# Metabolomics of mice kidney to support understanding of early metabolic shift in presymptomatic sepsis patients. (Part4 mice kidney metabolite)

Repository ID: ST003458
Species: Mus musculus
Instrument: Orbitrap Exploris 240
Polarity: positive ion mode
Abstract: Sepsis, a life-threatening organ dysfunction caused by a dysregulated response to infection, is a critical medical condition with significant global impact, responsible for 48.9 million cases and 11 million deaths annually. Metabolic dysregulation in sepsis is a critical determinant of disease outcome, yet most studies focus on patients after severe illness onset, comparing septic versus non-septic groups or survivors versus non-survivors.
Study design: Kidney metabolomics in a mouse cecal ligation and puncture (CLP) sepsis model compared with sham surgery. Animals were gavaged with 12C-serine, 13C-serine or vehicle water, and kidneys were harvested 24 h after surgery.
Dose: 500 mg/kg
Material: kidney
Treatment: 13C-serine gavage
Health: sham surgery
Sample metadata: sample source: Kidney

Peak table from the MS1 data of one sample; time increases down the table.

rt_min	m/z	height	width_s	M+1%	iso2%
5.30	346.197	8.9e5	3	-	-
5.30	387.272	3.1e5	3	-	-
5.32	239.137	1.1e6	3	-	-
5.32	118.086	9.9e5	29	-	-
5.32	365.128	6.9e5	3	-	-
5.32	533.236	6.7e5	3	25	-
5.32	320.175	5.9e5	3	-	-
5.32	580.349	3.4e5	3	69	-
5.32	387.235	2.6e5	3	70	-
5.32	331.234	2.4e5	3	-	-
5.32	409.221	2.2e5	3	-	-
5.32	201.073	2.2e5	3	-	-
5.32	488.283	2.2e5	3	-	-
5.32	345.213	2.1e5	3	-	-
5.32	361.245	1.9e5	3	-	-
5.33	302.196	9.0e5	3	-	-
5.33	192.138	8.6e5	5	13	-
5.33	402.246	5.4e5	3	18	-
5.33	328.198	2.9e5	3	-	-
5.33	262.165	2.3e5	3	-	-
5.34	285.083	1.6e6	3	15	-
5.34	307.065	1.5e6	3	13	-
5.34	586.831	4.6e5	3	66	-
5.34	359.229	4.1e5	3	-	-
5.34	539.326	3.4e5	3	91	-
5.34	323.039	2.6e5	3	-	-
5.34	333.177	2.4e5	3	-	-
5.34	451.267	2.1e5	2	-	-
5.35	637.355	4.5e5	3	70	-
5.35	311.124	4.5e5	3	-	-
5.35	297.108	4.3e5	3	-	-
5.35	429.264	4.1e5	3	-	-
5.35	373.256	3.6e5	3	-	-
5.35	345.225	3.4e5	3	-	-
5.35	434.730	3.3e5	3	43	-
5.35	346.091	3.0e5	3	-	-
5.35	293.113	2.8e5	3	-	-
5.35	389.252	2.7e5	3	-	-
5.35	186.076	2.2e5	3	-	-
5.36	279.134	1.6e6	3	15	-
5.36	294.145	9.5e5	3	-	-
5.36	470.309	9.5e5	3	25	-
5.36	130.086	4.9e5	3	-	-
5.36	362.211	2.2e5	2	-	-
5.37	421.193	9.2e5	3	-	-
5.37	352.198	9.1e5	3	-	-
5.37	321.706	7.9e5	3	28	-
5.37	373.220	5.2e5	3	-	-
5.37	441.251	5.0e5	3	40	-
5.37	276.181	4.9e5	3	-	-
5.37	443.175	3.5e5	2	-	-
5.37	250.144	2.4e5	7	13	-
5.37	312.153	1.9e5	3	-	-
5.38	190.107	1.4e6	3	11	15
5.38	81.033	9.2e5	3	-	-
5.38	172.097	8.0e5	3	-	-
5.38	337.080	7.8e5	3	-	-
5.38	136.062	7.4e5	3	-	-
5.38	183.076	5.7e5	3	-	-
5.38	424.741	5.4e5	4	50	-
5.38	332.171	4.6e5	3	-	-
5.38	212.089	4.4e5	3	-	-
5.38	331.234	3.5e5	3	-	-
5.38	225.073	2.7e5	3	-	-
5.38	115.075	2.6e5	4	-	-
5.38	591.656	2.3e5	3	112	-
5.38	276.108	1.9e5	9	-	-
5.38	271.114	1.8e5	3	-	-
5.39	150.055	1.3e6	3	-	-
5.39	590.294	4.6e5	3	-	-
5.39	230.139	4.2e5	3	-	-
5.39	182.081	3.7e5	3	-	-
5.39	295.650	2.5e5	2	-	-
5.39	272.160	2.4e5	3	-	-
5.41	584.297	5.5e5	3	63	-
5.41	375.235	4.0e5	3	-	-
5.41	633.321	4.0e5	3	-	-
5.41	359.265	3.5e5	3	-	-
5.41	510.939	3.3e5	3	102	-
5.41	765.906	2.3e5	3	76	-
5.42	485.359	1.7e6	3	29	-
5.42	285.083	8.8e5	3	-	-
5.42	514.262	8.4e5	3	26	-
5.42	307.065	7.5e5	3	-	-
5.42	411.745	5.5e5	3	39	-
5.42	445.770	5.4e5	3	43	-
5.42	153.041	5.2e5	3	-	-
5.42	407.229	3.5e5	5	27	-
5.42	536.244	3.3e5	3	-	-
5.43	267.134	1.7e6	3	14	-
5.43	76.039	1.7e6	3	-	-
5.43	146.081	1.3e6	3	-	-
5.43	144.066	9.1e5	3	-	-
5.43	282.142	3.0e5	3	-	-
5.43	278.117	2.9e5	3	-	-
5.43	168.063	2.9e5	3	-	-
5.43	78.046	2.7e5	3	-	-
5.43	84.044	2.6e5	69	-	-
5.43	71.049	1.8e5	3	-	-
5.44	467.741	8.6e5	3	51	-
5.44	456.730	6.4e5	3	49	-
5.44	235.111	5.1e5	3	-	-
5.44	391.896	4.3e5	3	60	-
5.44	170.081	2.0e5	3	-	-
5.44	587.341	1.9e5	3	74	-
5.45	334.186	1.2e6	3	13	-
5.45	391.201	1.1e6	3	16	-
5.45	298.115	8.2e5	3	12	-
5.45	373.256	6.3e5	3	-	-
5.45	241.118	5.8e5	3	-	-
5.45	293.687	2.1e5	3	-	-
5.45	416.262	2.1e5	3	-	-
5.45	259.129	1.9e5	3	-	-
5.45	430.225	1.8e5	3	53	-
5.46	281.113	3.6e5	3	-	-
5.46	144.138	3.3e5	3	-	-
5.46	318.202	3.0e5	5	13	-
5.46	338.171	2.0e5	3	-	-
5.47	361.198	6.8e5	3	-	-
5.47	265.195	4.5e5	3	-	-
5.47	551.319	3.4e5	3	33	-
5.47	247.129	3.0e5	3	-	-
5.48	414.264	4.8e5	3	-	-
5.48	340.198	3.6e5	3	-	-
5.48	239.149	2.4e5	5	-	-
5.48	489.778	2.4e5	3	50	-
5.50	252.159	6.5e5	6	18	-
5.50	320.174	6.4e5	3	-	-
5.50	332.171	6.0e5	3	-	-
5.50	393.169	4.3e5	3	-	-
5.50	501.719	3.9e5	3	-	-
5.50	286.140	3.4e5	3	-	-
5.50	289.176	2.4e5	3	-	-
5.50	304.150	2.3e5	3	-	-
5.50	401.287	2.2e5	3	-	-
5.50	120.044	1.9e5	3	-	-
5.51	288.192	7.6e5	3	-	-
5.51	267.098	6.3e5	3	-	-
5.51	274.140	5.3e5	3	-	-
5.51	133.061	3.7e5	3	-	-
5.51	310.140	3.4e5	3	-	-
5.51	296.122	3.3e5	3	-	-
5.51	598.842	3.2e5	3	57	-
5.51	439.241	2.8e5	5	-	-
5.51	158.100	2.6e5	5	-	-
5.51	199.144	2.4e5	3	-	-
5.52	574.314	1.8e6	3	30	-
5.52	219.134	1.4e6	3	12	-
5.52	274.061	1.1e6	3	12	11
5.52	401.185	8.5e5	3	-	-
5.52	137.087	8.1e5	3	-	-
5.52	156.104	8.0e5	3	-	-
5.52	347.265	7.1e5	3	-	-
5.52	573.306	6.9e5	3	-	-
5.52	387.271	6.6e5	3	-	-
5.52	354.115	5.1e5	3	-	-
5.52	596.295	4.8e5	3	-	-
5.52	823.344	4.6e5	4	-	-
5.52	138.093	4.0e5	3	-	-
5.52	303.166	3.7e5	3	-	-
5.52	543.799	3.7e5	3	52	-
5.52	175.134	3.6e5	3	-	-
5.52	508.599	3.0e5	3	108	-
5.52	370.208	2.5e5	3	-	-
5.52	109.092	2.4e5	3	-	-
5.52	325.148	2.1e5	3	-	-
5.52	402.271	2.1e5	3	-	-
5.52	663.364	2.0e5	3	-	-
5.52	113.087	1.9e5	3	-	-
5.53	127.050	1.8e6	3	-	-
5.53	231.134	1.7e6	3	10	-
5.53	274.212	1.5e6	3	11	-
5.53	126.118	7.2e5	3	-	-
5.53	416.227	5.4e5	3	-	-
5.53	187.108	3.4e5	4	-	-
5.53	354.202	3.3e5	3	-	-
5.53	243.097	2.9e5	3	-	-
5.53	281.053	2.3e5	3	-	-
5.53	172.124	2.0e5	3	-	-
5.54	521.252	1.4e6	3	61	-
5.54	360.214	1.3e6	3	48	-
5.54	104.053	1.0e6	3	-	-
5.54	302.160	7.2e5	3	-	-
5.54	276.155	5.0e5	3	-	-
5.54	567.877	4.3e5	3	-	-
5.54	298.138	3.6e5	3	-	-
5.54	298.115	2.5e5	4	-	-
5.54	317.114	1.9e5	3	-	-
5.54	390.188	1.8e5	3	-	-
5.55	215.139	1.6e6	8	11	-
5.55	227.139	1.5e6	3	-	-
5.55	251.106	1.1e6	3	-	-
5.55	334.186	9.3e5	3	-	-
5.55	171.113	5.9e5	3	-	-
5.55	307.708	5.7e5	3	-	-
5.55	551.258	4.8e5	3	-	-
5.55	290.171	4.7e5	5	-	-
5.55	255.132	3.4e5	3	-	-
5.55	393.135	2.9e5	3	-	-
5.55	474.304	2.7e5	3	-	-
5.55	312.153	1.8e5	5	-	-
5.56	373.281	1.3e6	3	19	-
5.56	393.169	1.1e6	3	19	-
5.56	418.266	6.6e5	3	-	-
5.56	134.081	5.6e5	3	-	-
5.56	558.214	5.0e5	3	-	-
5.56	331.234	3.5e5	4	-	-
5.56	421.256	3.1e5	3	-	-
5.56	407.209	3.0e5	3	-	-
5.56	331.198	2.7e5	3	-	-
5.56	121.078	2.0e5	3	-	-
5.56	549.953	1.9e5	3	-	-
5.57	550.164	1.6e6	3	33	-
5.57	131.049	1.4e6	3	10	-
5.57	266.011	1.1e6	4	11	8
5.57	385.085	1.0e6	3	22	-
5.57	375.224	7.4e5	3	-	-
5.57	103.054	7.1e5	3	-	-
5.57	347.193	6.3e5	3	15	-
5.57	572.145	5.6e5	3	-	-
5.57	714.235	4.5e5	3	-	-
5.57	487.257	3.7e5	3	51	-
5.57	549.155	3.6e5	3	-	-
5.57	107.049	3.4e5	3	-	-
5.57	317.182	3.3e5	3	-	-
5.57	331.165	3.2e5	3	-	-
5.57	210.074	3.1e5	3	-	-
5.57	369.175	3.1e5	3	-	-
5.57	167.083	2.5e5	3	-	-
5.57	209.102	2.2e5	5	-	-
5.57	184.170	2.2e5	3	-	-
5.57	407.066	2.1e5	3	-	-
5.58	247.111	6.9e5	10	-	-
5.58	246.145	6.8e5	3	-	-
5.58	271.109	5.5e5	3	-	-
5.58	150.058	3.9e5	3	-	-
5.58	361.208	3.4e5	3	-	-
5.58	507.760	3.0e5	3	-	-
5.58	349.154	3.0e5	3	-	-
5.58	373.256	2.7e5	3	-	-
5.58	268.127	2.1e5	5	-	-
5.58	304.187	2.0e5	3	-	-
5.59	418.753	1.4e6	3	50	-
5.59	384.772	3.8e5	3	53	-
5.59	361.245	3.8e5	3	-	-
5.61	429.265	7.2e5	3	98	-
5.61	417.246	6.8e5	3	17	-
5.61	300.217	3.6e5	3	-	-
5.61	322.681	3.3e5	3	-	-
5.61	468.257	2.9e5	3	-	-
5.61	542.330	2.8e5	3	-	-
5.61	555.307	2.4e5	3	69	-
5.62	288.192	6.7e5	3	-	-
5.62	282.142	4.3e5	3	-	-
5.62	382.163	2.1e5	4	-	-
5.62	451.266	1.9e5	3	-	-
5.62	345.224	1.9e5	3	-	-
5.63	283.129	7.4e5	3	-	-
5.63	413.138	5.6e5	3	26	-
5.63	242.150	4.4e5	3	-	-
5.63	416.263	3.9e5	3	-	-
5.63	631.791	2.3e5	3	70	-
5.63	222.149	2.0e5	4	-	-
5.63	517.767	1.9e5	3	-	-
5.64	485.359	1.7e6	3	29	-
5.64	316.212	1.6e6	3	17	-
5.64	302.219	1.4e6	3	14	-
5.64	132.102	5.0e5	7	-	-
5.64	290.171	4.0e5	3	-	-
5.64	157.133	3.5e5	3	-	-
5.64	225.121	3.2e5	3	-	-
5.64	221.092	2.9e5	7	-	-
5.64	312.153	2.5e5	3	-	-
5.65	399.266	1.5e6	3	46	-
5.65	275.100	1.3e6	3	13	-
5.65	295.129	9.6e5	3	16	-
5.65	136.076	6.0e5	3	-	-
5.65	291.074	2.5e5	2	-	-
5.65	320.182	1.9e5	3	-	-
5.66	331.234	6.1e5	3	-	-
5.66	465.743	3.4e5	3	57	-
5.66	409.245	3.0e5	5	18	-
5.66	188.038	2.0e5	3	-	-
5.66	318.202	2.0e5	2	-	-
5.67	89.060	9.3e5	3	-	-
5.67	133.086	8.0e5	3	-	-
5.67	286.176	7.3e5	3	-	-
5.67	303.132	5.4e5	3	-	-
5.67	217.105	4.4e5	3	-	-
5.67	332.171	4.4e5	3	-	-
5.67	319.140	3.8e5	3	-	-
5.67	177.112	3.0e5	3	-	-
5.67	182.081	2.4e5	3	-	-
5.67	406.753	2.3e5	4	46	-
5.67	324.192	2.1e5	4	-	-
5.67	107.070	2.1e5	5	-	-
5.67	345.213	1.9e5	3	-	-
5.67	346.197	1.8e5	3	-	-
5.69	449.790	1.3e6	3	48	-
5.69	241.116	1.1e6	3	-	-
5.69	549.781	6.9e5	3	55	-
5.69	529.310	6.4e5	3	25	-
5.69	189.123	6.2e5	3	-	-
5.69	401.287	4.5e5	3	-	-
5.69	173.128	3.6e5	3	-	-
5.69	201.123	3.2e5	5	-	-
5.69	504.273	2.9e5	3	57	-
5.69	354.166	2.9e5	3	-	-
5.69	359.241	2.9e5	3	-	-
5.69	389.251	2.8e5	4	-	-
5.69	143.118	2.7e5	3	-	-
5.69	501.315	2.6e5	3	-	-
5.69	274.176	2.5e5	3	-	-
5.69	376.148	2.1e5	3	-	-
5.69	653.347	1.9e5	3	-	-
5.69	241.215	1.9e5	3	-	-
5.70	377.146	1.2e6	3	16	-
5.70	324.156	8.4e5	3	17	-
5.70	292.133	6.4e5	3	-	-
5.70	375.729	5.8e5	3	39	-
5.70	346.137	3.8e5	3	-	-
5.70	373.208	3.5e5	3	19	-
5.70	137.046	3.1e5	4	-	-
5.70	595.349	3.0e5	3	103	-
5.70	446.763	3.0e5	3	40	-
5.70	251.077	2.7e5	3	-	-
5.70	273.127	2.5e5	3	-	-
5.70	447.014	2.1e5	3	-	-
5.70	399.186	2.1e5	3	-	-
5.70	399.253	1.9e5	3	-	-
5.70	331.198	1.9e5	3	-	-
5.71	513.303	4.5e5	3	-	-
5.71	240.079	4.3e5	3	-	-
5.71	437.251	3.6e5	2	-	-
5.71	345.250	3.4e5	5	-	-
5.71	100.076	3.4e5	7	-	-
5.71	480.714	2.4e5	3	43	-
5.71	347.680	2.2e5	3	-	-
5.71	494.747	2.1e5	3	-	-
5.71	431.262	1.9e5	3	-	-
5.72	233.150	1.3e6	3	9	-
5.72	334.197	2.0e5	4	-	-
5.72	604.219	2.0e5	3	-	-
5.72	371.193	1.9e5	4	-	-
5.73	225.121	1.2e6	3	-	-
5.73	72.081	1.2e6	3	-	-
5.73	373.281	1.2e6	5	19	-
5.73	286.182	1.1e6	3	32	-
5.73	371.265	1.0e6	3	-	-
5.73	104.071	5.1e5	3	-	-
5.73	306.197	4.5e5	3	32	-
5.73	186.136	4.0e5	3	-	-
5.73	571.356	2.9e5	3	-	-
5.73	379.234	2.4e5	3	-	-
5.73	348.177	1.9e5	3	-	-
5.74	268.127	8.2e5	3	11	-
5.74	229.118	5.9e5	3	9	-
5.74	161.071	3.4e5	3	-	-
5.74	275.160	3.0e5	3	-	-
5.74	416.287	2.9e5	3	-	-
5.74	317.161	2.7e5	3	-	-
5.74	228.134	2.6e5	3	-	-
5.74	340.198	2.4e5	3	-	-
5.74	228.069	2.3e5	3	-	-
5.74	421.255	2.0e5	3	-	-
5.75	256.850	5.4e5	3	44	-
5.75	442.267	4.3e5	3	-	-
5.75	286.176	3.7e5	3	-	-
5.75	413.607	3.3e5	3	58	-
5.75	300.202	3.0e5	3	-	-
5.75	585.809	2.9e5	3	70	-
5.75	589.354	2.9e5	3	123	-
5.75	387.176	2.8e5	3	-	-
5.75	714.488	2.1e5	3	-	-
5.75	619.906	1.9e5	3	-	-
5.75	671.360	1.8e5	3	-	-
5.77	505.256	4.8e5	3	51	-
5.77	494.766	3.4e5	3	-	-
5.77	298.129	2.8e5	3	-	-
5.77	558.325	2.7e5	3	33	-
5.78	281.150	1.2e6	3	18	18
5.78	504.282	4.8e5	3	31	-
5.78	430.230	3.6e5	3	34	-
5.78	540.801	3.0e5	3	76	-
5.78	304.187	2.9e5	3	-	-
5.78	359.229	2.6e5	3	-	-
5.78	664.786	2.5e5	5	89	-
5.78	359.241	2.3e5	3	-	-
5.79	279.134	1.1e6	4	15	-
5.79	401.287	7.9e5	3	-	-
5.79	360.213	7.6e5	6	14	-
5.79	595.325	5.6e5	3	55	-
5.79	422.246	3.6e5	3	67	-
5.79	312.153	3.5e5	3	-	-
5.79	500.318	2.5e5	3	-	-
5.79	395.229	2.4e5	3	-	-
5.79	350.153	2.1e5	3	-	-
5.79	292.130	2.0e5	3	-	-
5.79	246.114	1.9e5	3	-	-
5.80	258.074	1.3e6	3	-	-
